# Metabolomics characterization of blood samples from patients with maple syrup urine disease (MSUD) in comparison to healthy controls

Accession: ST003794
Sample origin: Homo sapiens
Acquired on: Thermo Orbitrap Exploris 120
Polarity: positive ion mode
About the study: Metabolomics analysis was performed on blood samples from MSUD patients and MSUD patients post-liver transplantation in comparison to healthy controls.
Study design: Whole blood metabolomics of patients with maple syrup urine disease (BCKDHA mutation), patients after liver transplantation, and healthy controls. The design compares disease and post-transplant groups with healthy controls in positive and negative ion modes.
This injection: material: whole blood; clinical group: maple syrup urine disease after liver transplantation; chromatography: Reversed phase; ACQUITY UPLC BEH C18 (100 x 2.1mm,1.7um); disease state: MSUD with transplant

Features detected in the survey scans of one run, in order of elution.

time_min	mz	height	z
1.78	410.254	4.6e5	-
1.78	560.299	4.0e5	-
1.78	350.254	3.7e5	-
1.78	334.209	3.5e5	-
1.78	370.295	3.4e5	-
1.78	318.214	2.4e5	-
1.78	316.212	2.4e5	-
1.78	221.154	2.3e5	-
1.78	281.175	2.2e5	-
1.78	446.275	1.9e5	-
1.78	233.117	1.7e5	-
1.78	263.164	1.5e5	-
1.79	110.522	7.5e5	-
1.79	440.213	4.2e5	-
1.79	237.149	3.5e5	-
1.79	442.280	3.5e5	-
1.79	227.201	2.6e5	-
1.79	307.190	2.4e5	-
1.79	578.345	2.1e5	-
1.79	458.275	2.1e5	-
1.79	293.196	1.8e5	-
1.79	337.237	7.3e5	-
1.79	346.259	5.1e5	-
1.79	447.235	3.3e5	-
1.79	257.058	3.1e5	-
1.79	239.164	2.7e5	-
1.79	299.185	2.4e5	-
1.79	363.177	1.7e5	-
1.79	297.185	1.7e5	-
1.79	267.159	4.7e5	-
1.79	197.154	3.2e5	-
1.79	416.301	2.8e5	-
1.79	422.326	2.8e5	-
1.79	355.248	2.5e5	-
1.79	199.133	2.0e5	-
1.80	407.183	6.1e5	-
1.80	510.319	3.8e5	-
1.80	99.014	3.7e5	-
1.80	255.113	3.6e5	-
1.80	438.285	2.3e5	-
1.80	372.311	1.6e6	1
1.80	110.522	9.1e5	-
1.80	214.180	8.3e5	-
1.80	311.222	8.3e5	-
1.80	111.522	5.9e5	-
1.80	419.240	3.8e5	-
1.80	400.233	2.5e5	-
1.80	274.084	2.0e5	-
1.80	334.186	1.9e5	-
1.80	338.241	1.8e5	-
1.80	583.255	1.7e5	-
1.80	436.270	1.6e5	-
1.81	439.209	1.5e6	-
1.81	343.295	4.4e5	-
1.81	227.164	3.7e5	-
1.81	374.290	2.6e5	-
1.81	449.251	2.5e5	-
1.81	329.232	2.2e5	-
1.81	302.305	2.2e5	-
1.81	415.288	2.1e5	-
1.81	233.154	1.8e5	-
1.81	318.227	1.4e5	-
1.81	398.326	1.5e6	1
1.81	317.211	8.3e5	-
1.81	319.227	6.0e5	-
1.81	309.206	4.9e5	-
1.81	412.269	4.9e5	-
1.81	448.342	4.0e5	-
1.81	316.248	2.2e5	-
1.81	362.217	2.2e5	-
1.81	328.212	2.0e5	-
1.81	283.190	1.8e5	-
1.81	460.246	1.8e5	-
1.81	116.071	1.7e5	-
1.81	577.320	1.7e5	-
1.81	243.159	1.7e5	-
1.81	279.196	1.2e5	-
1.82	476.277	1.1e6	1
1.82	246.152	6.8e5	-
1.82	526.314	4.8e5	-
1.82	518.324	2.6e5	-
1.82	633.256	2.5e5	-
1.82	281.295	2.4e5	-
1.82	286.201	2.2e5	-
1.82	497.343	1.9e5	-
1.82	286.625	1.8e5	-
1.82	302.115	1.7e5	-
1.82	465.246	1.6e5	-
1.82	345.144	1.4e5	-
1.82	300.217	1.4e5	-
1.82	323.222	1.3e5	-
1.82	478.311	4.0e5	2
1.82	253.180	2.4e5	-
1.82	421.256	1.8e5	-
1.82	343.226	1.7e5	-
1.83	427.267	1.6e6	1
1.83	534.283	1.2e6	1
1.83	405.285	7.4e5	-
1.83	443.240	4.5e5	-
1.83	386.326	4.4e5	-
1.83	444.296	4.2e5	-
1.83	277.128	3.0e5	-
1.83	363.253	2.7e5	-
1.83	374.254	2.3e5	-
1.83	282.279	2.1e5	-
1.83	390.249	1.5e5	-
1.83	569.304	1.4e5	-
1.83	350.217	1.3e5	-
1.83	330.337	5.3e5	-
1.83	562.314	4.6e5	1
1.83	322.186	3.9e5	-
1.83	289.158	3.1e5	-
1.83	332.331	3.0e5	-
1.83	367.188	2.4e5	-
1.83	461.216	1.9e5	-
1.83	440.264	1.8e5	-
1.83	558.317	1.6e5	-
1.83	381.263	1.4e5	-
1.84	500.277	8.7e5	1
1.84	450.358	5.0e5	-
1.84	250.178	4.1e5	-
1.84	561.306	3.0e5	-
1.84	211.169	2.8e5	-
1.84	451.267	2.1e5	-
1.84	195.519	2.1e5	-
1.84	193.159	1.9e5	-
1.84	450.342	1.9e5	-
1.84	419.204	1.7e5	-
1.84	288.217	1.6e5	-
1.84	269.211	1.6e5	-
1.84	416.264	6.6e5	-
1.84	421.220	5.8e5	-
1.84	516.272	3.2e5	-
1.84	269.175	3.0e5	-
1.84	405.167	2.7e5	-
1.84	213.600	2.2e5	-
1.84	406.288	2.1e5	-
1.84	542.288	2.0e5	-
1.84	412.342	1.9e5	-
1.84	435.214	1.9e5	-
1.84	408.259	1.8e5	-
1.84	271.190	1.7e5	-
1.84	548.299	1.6e5	-
1.84	266.152	1.6e5	-
1.84	163.075	1.5e5	-
1.84	99.014	5.3e5	-
1.84	570.329	2.2e5	-
1.84	454.293	1.6e5	-
1.85	269.128	5.9e5	-
1.85	344.243	4.6e5	-
1.85	261.110	2.7e5	-
1.85	284.331	2.1e5	-
1.85	453.377	1.4e5	-
1.85	272.222	1.3e5	-
1.85	492.272	6.4e5	1
1.85	194.081	5.5e5	-
1.85	304.300	5.3e5	-
1.85	90.507	4.4e5	-
1.85	77.999	3.0e5	-
1.85	223.169	2.6e5	-
1.85	492.327	2.1e5	-
1.85	465.246	1.5e5	-
1.86	414.358	8.0e5	1
1.86	279.093	6.9e5	-
1.86	384.238	4.0e5	-
1.86	365.172	2.3e5	-
1.86	112.520	2.0e5	-
1.86	314.233	1.7e5	-
1.86	550.234	1.7e5	-
1.86	165.127	1.3e5	-
1.86	414.300	1.5e6	1
1.86	534.319	1.4e6	1
1.86	402.349	5.3e5	-
1.86	467.348	3.1e5	-
1.86	98.014	2.5e5	-
1.86	84.081	1.8e5	-
1.86	126.972	1.8e5	-
1.86	172.956	1.6e5	-
1.86	312.225	1.6e5	-
1.86	233.154	1.5e5	-
1.86	539.295	1.4e5	-
1.86	297.206	1.4e5	-
1.86	203.201	1.4e5	-
1.86	175.148	1.4e5	-
1.86	458.311	1.2e5	-
1.87	496.304	1.4e6	-
1.87	472.303	3.7e5	-
1.87	359.371	3.7e5	-
1.87	131.974	3.6e5	-
1.87	560.334	3.1e5	-
1.87	488.277	2.6e5	-
1.87	479.296	2.3e5	-
1.87	141.983	1.6e5	-
1.87	538.351	1.3e6	-
1.87	452.374	5.0e5	-
1.87	265.180	1.5e5	-
1.87	191.107	1.5e5	-
1.87	135.081	1.4e5	-
1.87	547.793	1.2e5	-
1.88	421.199	1.7e6	1
